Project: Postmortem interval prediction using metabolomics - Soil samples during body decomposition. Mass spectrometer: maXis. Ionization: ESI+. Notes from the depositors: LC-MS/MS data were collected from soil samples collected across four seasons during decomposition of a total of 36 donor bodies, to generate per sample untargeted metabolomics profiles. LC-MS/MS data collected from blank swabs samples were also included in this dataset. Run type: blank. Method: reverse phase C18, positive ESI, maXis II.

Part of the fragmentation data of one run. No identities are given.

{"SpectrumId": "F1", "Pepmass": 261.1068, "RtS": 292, "ions": [[261.1046, 100], [199.0233, 10], [225.1707, 10], [173.1043, 8], [240.0458, 7], [164.0670, 6], [183.1292, 6], [203.0210, 6], [259.2742, 3], [201.2542, 3]]}

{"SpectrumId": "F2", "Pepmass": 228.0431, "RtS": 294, "ions": [[150.0741, 100], [105.0381, 91], [114.0940, 88], [150.0524, 86], [149.0578, 84], [183.1732, 83], [149.0392, 78], [153.1248, 77], [211.0954, 75], [157.0872, 71], [213.1028, 58], [200.0834, 55], [210.1288, 42], [212.1713, 17]]}

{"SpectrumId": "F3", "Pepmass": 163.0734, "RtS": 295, "ions": [[163.0732, 100], [105.0341, 27]]}

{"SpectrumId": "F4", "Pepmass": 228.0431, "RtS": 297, "ions": [[228.0461, 100], [149.0597, 16], [209.1630, 10], [211.0797, 6], [169.0562, 6], [143.0203, 6], [150.8106, 3]]}

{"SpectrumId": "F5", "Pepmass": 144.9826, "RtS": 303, "ions": [[121.9646, 100], [121.9430, 31], [122.0097, 18], [99.0329, 15], [137.0125, 5]]}

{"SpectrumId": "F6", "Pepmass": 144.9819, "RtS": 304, "ions": [[144.9810, 100], [121.9632, 39], [84.9638, 19], [128.9349, 17], [104.0088, 13], [105.0358, 13], [120.9734, 12], [131.9660, 11]]}

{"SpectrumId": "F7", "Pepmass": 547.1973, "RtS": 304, "ions": [[337.1052, 100], [338.1013, 23], [233.0758, 14], [339.1096, 7], [233.0418, 5], [227.1046, 3], [299.9157, 2], [522.0418, 2], [234.0757, 2], [201.0756, 2], [266.1777, 2], [544.0922, 2], [337.3003, 2], [351.1803, 2], [232.0376, 2], [336.9899, 2], [355.2707, 2], [400.9442, 2], [365.1324, 2], [436.9790, 2], [288.9817, 2], [337.1866, 2]]}

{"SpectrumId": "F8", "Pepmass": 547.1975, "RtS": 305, "ions": [[337.1024, 100], [338.1106, 22], [233.0755, 16], [234.0829, 7], [337.0192, 4], [339.1164, 3], [338.0542, 3], [196.8651, 2], [336.9420, 2], [267.1545, 2], [206.1372, 2], [337.9685, 2], [200.0921, 2], [261.0900, 2], [339.1639, 2], [176.1012, 2], [496.5547, 2], [527.1290, 2], [291.1161, 2], [336.9737, 2], [406.9863, 2], [233.0256, 1]]}

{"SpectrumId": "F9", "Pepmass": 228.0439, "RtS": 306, "ions": [[228.0450, 100], [211.0986, 38], [149.0632, 32], [209.1127, 16], [211.0656, 16], [211.0546, 14], [172.0938, 13]]}

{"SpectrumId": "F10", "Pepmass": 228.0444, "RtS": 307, "ions": [[228.0433, 100], [210.1303, 20], [149.0606, 16], [211.0707, 11], [167.0113, 9], [209.1571, 8], [215.1442, 4]]}

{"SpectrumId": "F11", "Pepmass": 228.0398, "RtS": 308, "ions": [[228.0405, 100], [95.0912, 25], [168.1048, 24], [127.1164, 21], [109.0835, 18], [105.0388, 17], [211.1502, 17], [211.0991, 17], [191.1595, 16], [113.0818, 14]]}

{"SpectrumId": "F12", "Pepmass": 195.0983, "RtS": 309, "ions": [[195.0963, 100], [167.0753, 75], [135.0872, 27], [164.0615, 21], [177.0206, 19], [146.9468, 9]]}

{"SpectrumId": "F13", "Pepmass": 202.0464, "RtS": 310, "ions": [[202.0474, 100], [175.0407, 10], [80.9513, 8]]}

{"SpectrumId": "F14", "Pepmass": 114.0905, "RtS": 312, "ions": [[114.0908, 100], [90.9494, 11]]}

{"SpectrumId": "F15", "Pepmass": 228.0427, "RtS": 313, "ions": [[149.0642, 100], [108.0811, 64], [185.1810, 61], [211.0940, 57], [191.1821, 55], [151.0339, 50], [168.0585, 47], [209.1310, 45], [153.1221, 36], [158.9532, 33], [173.0908, 26], [211.1624, 25]]}

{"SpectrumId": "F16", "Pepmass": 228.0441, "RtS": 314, "ions": [[228.0447, 100], [149.0588, 55], [99.0450, 26], [171.1308, 24], [211.0830, 20], [211.1611, 19], [212.0904, 19], [158.9599, 18], [212.0404, 17], [209.1388, 11], [177.1263, 5]]}

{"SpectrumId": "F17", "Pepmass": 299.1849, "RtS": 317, "ions": [[299.1809, 100], [255.0274, 10], [219.2132, 9], [205.1903, 8], [297.1380, 7], [282.1953, 6], [247.1371, 5], [257.2368, 5], [171.0585, 5], [275.2503, 4], [220.1598, 4], [237.2360, 2], [248.9489, 2], [258.2364, 2], [107.0828, 2]]}

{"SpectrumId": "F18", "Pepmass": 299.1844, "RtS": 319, "ions": [[299.1810, 100], [257.2473, 12], [253.1888, 11], [239.2294, 10], [173.1484, 6], [279.2238, 5], [239.1461, 5], [201.1059, 5], [221.2075, 5], [276.9749, 5], [297.2369, 2], [281.0494, 2]]}

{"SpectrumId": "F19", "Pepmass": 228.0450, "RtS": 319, "ions": [[228.0413, 100], [209.1438, 20], [125.1033, 13], [155.0129, 13], [149.0611, 10]]}

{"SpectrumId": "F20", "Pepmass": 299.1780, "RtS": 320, "ions": [[299.1794, 100], [257.2600, 23], [275.2390, 22], [134.1048, 17], [151.1469, 15], [258.1230, 14], [240.2391, 13], [283.1801, 13], [99.1151, 12], [253.1736, 12], [239.2150, 12], [230.0527, 10], [103.0584, 10]]}

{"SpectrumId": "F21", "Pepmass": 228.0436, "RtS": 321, "ions": [[228.0413, 100], [211.1020, 19], [109.0981, 18], [199.0614, 14], [186.9554, 12], [211.0773, 12], [204.9796, 11], [156.0335, 10], [212.1364, 8], [84.0762, 5], [210.1256, 5]]}

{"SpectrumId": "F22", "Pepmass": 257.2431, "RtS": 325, "ions": [[85.1054, 100], [163.1461, 74], [171.1382, 71], [163.0733, 60], [237.2225, 58], [241.1425, 49], [169.0528, 42], [239.1288, 30], [133.8782, 21]]}

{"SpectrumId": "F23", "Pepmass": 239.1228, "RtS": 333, "ions": [[163.0757, 100], [157.1066, 37], [164.0765, 23], [153.0790, 19], [105.0307, 15], [203.0589, 14], [221.1119, 7], [180.1320, 7]]}

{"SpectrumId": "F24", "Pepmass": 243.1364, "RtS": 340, "ions": [[200.1899, 100], [225.2256, 89], [137.1364, 56], [207.2121, 51], [208.1447, 44], [226.1671, 44], [207.1005, 40], [203.1060, 26], [178.8116, 22]]}

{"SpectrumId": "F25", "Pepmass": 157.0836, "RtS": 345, "ions": [[157.0840, 100], [139.1087, 13], [140.7457, 5]]}

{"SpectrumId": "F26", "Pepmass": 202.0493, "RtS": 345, "ions": [[164.9269, 100], [119.0515, 79], [95.0815, 77], [163.0189, 68], [183.1423, 52]]}

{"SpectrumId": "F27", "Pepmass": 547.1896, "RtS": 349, "ions": [[337.1012, 100], [233.0774, 21], [338.1070, 21], [233.0609, 15], [337.0191, 7], [197.0269, 4], [252.1172, 4], [307.7225, 3], [339.0028, 3], [499.9671, 3], [337.1732, 3], [509.2377, 3], [233.0343, 2], [545.2188, 2], [234.0865, 2], [433.9604, 2], [435.2052, 2], [545.3307, 2], [337.2324, 2], [265.1523, 2], [339.0826, 2], [319.7299, 1]]}

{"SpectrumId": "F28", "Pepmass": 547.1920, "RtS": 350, "ions": [[337.1033, 100], [338.1074, 22], [337.0589, 18], [233.0792, 12], [233.0512, 9], [234.0746, 5], [136.9977, 4], [381.0306, 4], [503.1598, 3], [235.0462, 3], [409.0218, 3], [338.0649, 3], [201.0621, 2], [339.1160, 2], [314.7517, 2], [545.3344, 2], [335.8867, 1], [309.1993, 1]]}

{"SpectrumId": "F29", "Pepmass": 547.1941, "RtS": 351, "ions": [[337.1031, 100], [338.1100, 23], [233.0776, 22], [339.0967, 10], [336.9896, 8], [276.1369, 5], [322.8181, 4], [331.2185, 4], [306.0226, 4], [233.0277, 3], [234.0370, 3], [417.2260, 3], [544.9440, 2], [338.7277, 2], [365.1307, 2], [430.0664, 1], [179.0051, 1], [414.2006, 1], [458.0064, 1], [490.5411, 1], [544.7941, 1], [337.7087, 1]]}

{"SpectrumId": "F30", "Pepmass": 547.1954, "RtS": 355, "ions": [[337.1044, 100], [338.1118, 24], [233.0850, 10], [338.0720, 6], [365.1381, 5], [246.0267, 5], [234.0825, 3], [230.1980, 3], [487.0579, 3], [338.0319, 3], [235.0818, 3], [337.0338, 3], [237.0693, 3], [339.0589, 2], [339.1006, 2], [339.1315, 2], [340.2487, 1], [367.0562, 1], [529.1593, 1], [365.1053, 1], [233.0428, 1], [340.4099, 1]]}

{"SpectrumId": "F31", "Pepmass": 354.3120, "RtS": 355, "ions": [[331.2939, 100], [131.0952, 40], [331.1958, 36], [207.1410, 31], [332.2919, 31], [334.2794, 30], [233.0677, 29], [331.2233, 29], [245.2405, 29], [131.0847, 25], [313.1939, 25], [313.2946, 24], [230.1593, 21], [285.0481, 20], [314.3686, 12], [335.7156, 10]]}

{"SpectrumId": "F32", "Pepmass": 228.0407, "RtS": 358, "ions": [[95.0487, 100], [158.9650, 85], [210.1062, 81], [209.1521, 69], [127.1114, 68], [199.1768, 51], [131.9145, 46], [96.1031, 18]]}

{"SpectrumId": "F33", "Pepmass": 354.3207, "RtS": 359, "ions": [[331.2971, 100], [354.3155, 82], [350.3214, 38], [90.9780, 37], [229.1064, 33], [332.3060, 28], [313.2555, 27], [101.0530, 26], [331.2535, 26], [335.2950, 26], [314.3047, 25], [313.3045, 24], [167.1835, 23], [239.0913, 22], [320.8899, 21], [99.0669, 20], [333.3044, 20], [332.2714, 19], [349.3268, 16], [142.9817, 16], [344.8156, 10], [332.6993, 6]]}

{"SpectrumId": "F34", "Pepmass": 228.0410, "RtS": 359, "ions": [[228.0449, 100], [101.0680, 17], [163.9381, 14], [158.9653, 12], [114.0370, 10], [211.0814, 10], [151.0358, 9], [211.1771, 7], [102.0915, 4], [204.0312, 2]]}

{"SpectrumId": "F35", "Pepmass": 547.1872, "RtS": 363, "ions": [[337.1017, 100], [338.1072, 19], [233.0728, 10], [339.1068, 9], [503.4091, 5], [257.0181, 5], [213.1001, 4], [339.0787, 3], [338.0503, 3], [399.3116, 3], [336.9690, 3], [338.0108, 2], [373.1277, 2], [423.1796, 1], [415.9633, 1], [328.2975, 1]]}

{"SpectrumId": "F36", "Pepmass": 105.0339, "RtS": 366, "ions": [[105.0364, 100], [105.0184, 31]]}

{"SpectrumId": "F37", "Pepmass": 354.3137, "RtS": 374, "ions": [[331.3091, 100], [354.3140, 97], [331.2767, 85], [313.2770, 51], [350.2673, 33], [339.2139, 30], [119.0926, 30], [331.2301, 25], [332.3038, 24], [315.1365, 22], [314.2834, 21], [222.0534, 20], [230.1394, 20], [332.1993, 20], [332.2617, 20], [300.2476, 19], [313.2299, 16], [234.9944, 15], [233.0779, 13], [84.0389, 8], [292.2884, 8], [295.2838, 7]]}

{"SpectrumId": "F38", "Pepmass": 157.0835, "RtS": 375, "ions": [[157.0843, 100], [128.7869, 4], [153.2511, 4], [154.1042, 4]]}

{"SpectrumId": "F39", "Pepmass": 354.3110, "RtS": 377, "ions": [[331.3072, 100], [349.3112, 76], [332.3152, 76], [131.0703, 73], [331.1708, 56], [97.0164, 51], [113.0705, 45], [295.2898, 42], [313.2984, 42], [291.1285, 36], [95.0207, 35], [91.1003, 33], [225.1866, 32], [226.9274, 32], [331.1994, 28], [157.0831, 16], [331.2343, 14], [336.7819, 14], [91.1287, 9]]}

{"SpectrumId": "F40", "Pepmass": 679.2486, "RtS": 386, "ions": [[365.1349, 100], [337.1016, 49], [366.1335, 21], [338.1068, 12], [365.0250, 3], [339.1123, 3], [367.1427, 3], [337.0200, 2], [353.2752, 2], [161.1367, 1], [233.0905, 1], [364.8070, 1], [467.2079, 1], [643.2393, 1], [368.2447, 1], [620.4637, 1]]}

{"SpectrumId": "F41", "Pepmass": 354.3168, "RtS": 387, "ions": [[354.3143, 100], [331.2969, 78], [165.0883, 19], [332.2226, 16], [135.0777, 14], [131.0818, 13], [313.2516, 13], [237.0627, 11], [127.1430, 10], [352.3143, 9], [332.3173, 9], [349.3062, 8], [125.0558, 8], [231.1448, 7], [333.2976, 7], [150.8232, 4], [348.0772, 4]]}

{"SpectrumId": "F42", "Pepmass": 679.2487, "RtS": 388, "ions": [[365.1336, 100], [337.1022, 54], [366.1353, 20], [338.1053, 17], [367.1482, 4], [243.1037, 2], [366.0768, 2], [338.0344, 1], [339.1083, 1], [439.1617, 1], [196.9925, 1], [328.9499, 1], [337.0030, 1]]}

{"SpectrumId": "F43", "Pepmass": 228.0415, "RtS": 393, "ions": [[228.0449, 100], [157.1579, 16], [209.0910, 16], [186.1862, 14], [158.9656, 14], [211.0951, 14]]}

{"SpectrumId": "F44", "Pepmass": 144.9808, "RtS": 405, "ions": [[144.9795, 100], [121.9691, 91], [131.9658, 16], [109.0672, 15], [123.9628, 9], [121.9398, 6], [109.1480, 5]]}

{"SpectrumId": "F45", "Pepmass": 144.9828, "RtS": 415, "ions": [[144.9804, 100], [121.9671, 60], [131.9617, 11], [103.9545, 9]]}

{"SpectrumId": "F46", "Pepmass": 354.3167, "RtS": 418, "ions": [[331.3044, 100], [354.3212, 96], [332.3000, 16], [314.2965, 15], [349.3038, 13], [235.2431, 12], [115.0593, 12], [313.2828, 11], [216.9298, 11], [99.0606, 10], [332.2564, 10], [351.2768, 9], [147.0855, 8], [296.2910, 8], [335.2220, 8], [271.2278, 7], [117.0694, 7], [334.3088, 6], [352.2524, 6], [303.2706, 5], [321.8757, 4], [331.2447, 3]]}

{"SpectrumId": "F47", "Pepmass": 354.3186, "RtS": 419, "ions": [[331.3020, 100], [354.3205, 64], [332.3014, 23], [313.2903, 15], [349.3111, 12], [333.2834, 12], [90.9779, 11], [100.0641, 11], [121.0642, 9], [331.2544, 8], [85.0452, 7], [295.2245, 7], [235.2383, 7], [243.1854, 7], [350.3107, 6], [351.2925, 6], [332.2053, 6], [127.9673, 6], [254.2245, 6], [314.2922, 6], [333.3209, 5], [113.0761, 4]]}

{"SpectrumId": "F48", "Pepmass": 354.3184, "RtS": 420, "ions": [[354.3190, 100], [331.3051, 57], [332.3027, 39], [349.3042, 35], [313.2979, 16], [222.0570, 15], [333.3104, 10], [333.2814, 9], [147.0880, 8], [314.2961, 8], [117.0704, 7], [149.0952, 7], [296.2806, 7], [227.1240, 7], [148.0881, 7], [118.0791, 6], [131.0944, 6], [331.2236, 6], [350.3176, 6], [195.0744, 5], [197.0560, 5], [304.2804, 5]]}

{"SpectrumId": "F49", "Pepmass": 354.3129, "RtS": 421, "ions": [[331.3031, 100], [332.3055, 41], [313.2908, 19], [147.0932, 15], [80.9803, 14], [217.1950, 14], [113.0815, 13], [99.0616, 11], [95.0215, 10], [201.0984, 10], [352.2372, 10], [117.0712, 10], [222.0307, 10], [91.0137, 9], [255.3046, 9], [295.0843, 9], [349.2967, 9], [103.0348, 8], [331.8413, 7], [221.0503, 7], [331.1145, 7], [350.3070, 7]]}

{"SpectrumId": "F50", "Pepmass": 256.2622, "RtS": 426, "ions": [[140.9651, 100], [219.1299, 98], [102.0868, 78], [241.0429, 41], [204.9795, 35]]}

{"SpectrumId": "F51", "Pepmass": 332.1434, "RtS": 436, "ions": [[149.0605, 100], [150.0641, 22], [330.1273, 7], [217.0903, 6], [89.0544, 5], [316.2534, 5], [105.0347, 5], [292.2290, 5], [259.1990, 4], [150.9612, 3], [330.2317, 3], [128.8519, 2], [216.9296, 2], [315.9791, 2], [215.7893, 1]]}

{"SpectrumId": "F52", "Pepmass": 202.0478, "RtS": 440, "ions": [[202.0515, 100], [113.0956, 27], [138.9874, 26], [134.0392, 7]]}

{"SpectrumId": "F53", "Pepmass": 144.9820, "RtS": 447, "ions": [[121.9647, 100], [80.9259, 17], [131.9628, 16], [123.9661, 12], [121.9146, 12]]}

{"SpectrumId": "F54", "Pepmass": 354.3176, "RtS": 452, "ions": [[354.3193, 100], [331.3006, 95], [332.3006, 29], [313.2897, 13], [99.0623, 8], [331.2453, 7], [332.2656, 6], [314.2650, 6], [350.3116, 5], [347.2076, 5], [149.1027, 5], [79.0232, 4], [123.0595, 4], [103.0610, 4], [122.0670, 4], [89.0222, 4], [297.2867, 4], [97.0470, 4], [98.9868, 4], [117.0809, 4], [87.0226, 4], [129.0607, 3]]}

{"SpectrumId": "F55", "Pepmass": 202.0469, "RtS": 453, "ions": [[202.0458, 100], [187.0988, 16], [138.6369, 4]]}

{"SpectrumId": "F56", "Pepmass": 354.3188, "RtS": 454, "ions": [[354.3165, 100], [331.3009, 82], [332.3082, 24], [313.2846, 14], [349.3168, 12], [131.0844, 8], [333.3059, 6], [332.2713, 4], [253.2931, 4], [147.0806, 4], [99.0639, 4], [211.1868, 4], [117.0791, 3], [341.2798, 3], [97.0488, 3], [83.0382, 3], [331.1622, 3], [251.2603, 3], [245.1733, 3], [265.2236, 3], [229.1717, 3], [349.2463, 3]]}

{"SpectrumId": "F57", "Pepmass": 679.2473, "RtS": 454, "ions": [[365.1354, 100], [337.1052, 69], [366.1370, 23], [338.1096, 9], [367.1478, 8], [365.0243, 3], [309.6734, 2], [364.8711, 2], [243.1007, 2], [117.0644, 1], [186.1256, 1], [175.1315, 1], [366.2086, 1], [339.1866, 1], [515.9302, 1], [118.0999, 1]]}

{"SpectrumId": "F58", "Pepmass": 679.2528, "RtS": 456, "ions": [[365.1366, 100], [337.1042, 40], [366.1368, 18], [338.1093, 10], [367.1480, 4], [339.1208, 2], [365.0156, 2], [99.0726, 1], [101.0957, 1], [244.1438, 1], [199.1261, 1], [279.0638, 1], [447.8416, 1], [175.1364, 1]]}

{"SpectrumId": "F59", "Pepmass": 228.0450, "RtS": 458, "ions": [[228.0447, 100], [209.1237, 12], [191.2282, 5], [150.0278, 5]]}

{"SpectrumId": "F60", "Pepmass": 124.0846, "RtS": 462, "ions": [[124.0845, 100], [124.0343, 14], [123.9392, 10], [123.9582, 7]]}
